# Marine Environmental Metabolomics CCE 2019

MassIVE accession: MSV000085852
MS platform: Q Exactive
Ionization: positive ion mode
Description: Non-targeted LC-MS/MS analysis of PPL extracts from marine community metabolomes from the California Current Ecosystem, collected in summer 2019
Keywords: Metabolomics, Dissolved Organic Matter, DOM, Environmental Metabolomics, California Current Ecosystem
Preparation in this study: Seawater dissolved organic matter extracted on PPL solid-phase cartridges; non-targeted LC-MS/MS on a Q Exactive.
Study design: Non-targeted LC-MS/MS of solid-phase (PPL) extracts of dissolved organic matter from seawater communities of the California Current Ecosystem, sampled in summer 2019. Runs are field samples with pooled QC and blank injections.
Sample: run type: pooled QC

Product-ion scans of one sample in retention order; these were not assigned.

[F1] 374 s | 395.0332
80.9485 ... 8
108.0323 ... 3
177.0918 ... 3
349.0312 ... 7
352.0174 ... 8
367.0389 ... 98
369.0206 ... 4
370.0257 ... 11
385.0493 ... 100

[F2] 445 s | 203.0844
80.9485 ... 6
81.0704 ... 3
82.9455 ... 11
157.1011 ... 4
175.1131 ... 4
185.1318 ... 4
186.0506 ... 4
203.0854 ... 100

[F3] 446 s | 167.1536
84.9603 ... 100
102.9707 ... 26
120.9811 ... 15
125.9865 ... 3
143.9969 ... 5
167.1543 ... 14

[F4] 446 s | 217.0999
80.9485 ... 100
90.9772 ... 27
91.9538 ... 5
120.1232 ... 4
130.8511 ... 4
133.0641 ... 6
151.0535 ... 4
199.0763 ... 4
202.0770 ... 7
217.1024 ... 66

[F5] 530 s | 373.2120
268.0969 ... 100
286.1075 ... 77
300.1231 ... 15

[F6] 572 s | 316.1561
268.0967 ... 11
269.1000 ... 20
270.1025 ... 100
286.1071 ... 5
287.1104 ... 9
288.1130 ... 45

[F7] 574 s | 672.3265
268.0970 ... 100
286.1075 ... 74
314.1388 ... 48

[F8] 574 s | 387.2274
268.0970 ... 100
286.1075 ... 79
314.1387 ... 14

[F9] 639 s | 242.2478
85.1018 ... 100
98.0967 ... 9
100.1125 ... 43
126.1282 ... 8
128.1433 ... 16
143.1544 ... 6
169.1702 ... 23
197.2007 ... 7
200.2018 ... 7
242.2464 ... 61

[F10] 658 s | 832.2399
91.0579 ... 77
149.0449 ... 26
167.0557 ... 36
221.0841 ... 24
225.0432 ... 30
239.0949 ... 60
285.0096 ... 38
299.0619 ... 94
355.0701 ... 100
359.0282 ... 32

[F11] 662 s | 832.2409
91.0580 ... 80
149.0451 ... 26
167.0556 ... 42
221.0845 ... 26
225.0432 ... 29
239.0951 ... 58
285.0097 ... 54
299.0620 ... 100
355.0703 ... 94
359.0287 ... 30

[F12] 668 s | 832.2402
91.0580 ... 74
149.0450 ... 20
167.0556 ... 39
221.0846 ... 22
225.0432 ... 28
239.0950 ... 55
285.0098 ... 43
299.0620 ... 100
355.0702 ... 98
359.0283 ... 31
